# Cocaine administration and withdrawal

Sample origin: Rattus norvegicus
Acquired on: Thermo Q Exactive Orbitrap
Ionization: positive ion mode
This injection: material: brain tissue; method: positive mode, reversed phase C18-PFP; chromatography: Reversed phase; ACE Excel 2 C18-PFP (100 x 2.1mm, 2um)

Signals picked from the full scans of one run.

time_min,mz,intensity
2.96,865.8,7.3e4
2.96,924.2,6.5e4
2.96,906.6,5.2e4
2.96,952.3,5.0e4
2.96,714.1,4.6e4
2.96,746.3,4.3e4
2.96,213.1,3.6e4
2.96,752.4,1.1e5
2.96,704.2,9.5e4
2.96,879.2,8.0e4
2.96,663.6,7.3e4
2.96,772.2,6.9e4
2.96,939.0,6.6e4
2.96,936.9,6.4e4
2.96,842.8,6.3e4
2.96,883.3,6.3e4
2.96,785.8,6.2e4
2.96,890.4,6.1e4
2.96,934.9,5.8e4
2.96,762.2,5.7e4
2.96,978.0,5.5e4
2.96,307.4,5.4e4
2.96,812.4,5.3e4
2.96,863.0,5.2e4
2.96,773.6,4.6e4
2.96,768.6,4.3e4
2.96,236.1,4.1e4
2.97,748.0,1.5e5
2.97,739.9,8.5e4
2.97,734.1,8.5e4
2.97,783.9,7.5e4
2.97,712.8,7.1e4
2.97,879.8,6.9e4
2.97,142.2,6.6e4
2.97,437.4,5.9e4
2.97,845.9,5.8e4
2.97,806.0,5.8e4
2.97,894.9,5.7e4
2.97,938.4,5.4e4
2.97,680.1,5.3e4
2.97,764.8,5.2e4
2.97,673.1,5.1e4
2.97,907.6,4.9e4
2.97,867.6,4.7e4
2.97,873.6,4.6e4
2.97,415.3,4.6e4
2.97,874.5,4.4e4
2.97,478.0,4.3e4
2.97,780.4,4.3e4
2.97,869.6,4.1e4
2.97,738.7,3.9e4
2.97,853.0,3.5e4
2.97,668.6,3.4e4
2.97,896.3,3.3e4
2.98,798.2,1.2e5
2.98,233.1,1.1e5
2.98,588.0,9.0e4
2.98,657.1,8.9e4
2.98,605.4,8.0e4
2.98,725.9,7.8e4
2.98,730.8,7.5e4
2.98,816.2,7.3e4
2.98,933.9,5.7e4
2.98,659.5,5.7e4
2.98,914.5,5.6e4
2.98,652.2,5.6e4
2.98,250.0,5.1e4
2.98,783.5,4.8e4
2.98,637.1,4.8e4
2.98,691.8,4.5e4
2.98,774.8,3.8e4
2.98,926.2,3.6e4
2.98,723.6,1.1e5
2.98,813.5,7.3e4
2.98,715.5,4.2e4
2.98,664.7,3.5e4
2.99,640.5,1.0e5
2.99,686.6,9.8e4
2.99,687.2,6.2e4
2.99,341.5,6.1e4
2.99,740.7,5.4e4
2.99,557.7,5.3e4
2.99,615.6,4.9e4
2.99,915.2,4.5e4
2.99,627.5,4.4e4
2.99,210.0,4.1e4
2.99,850.4,4.0e4
2.99,821.9,3.9e4
2.99,976.5,3.6e4
2.99,718.9,3.4e4
3.00,632.7,1.4e5
3.00,843.2,1.2e5
3.00,579.8,5.6e4
3.00,653.6,5.3e4
3.00,825.7,5.3e4
3.00,930.6,3.9e4
3.00,622.4,3.9e4
3.00,591.9,1.5e5
3.00,722.2,1.1e5
3.00,671.7,7.9e4
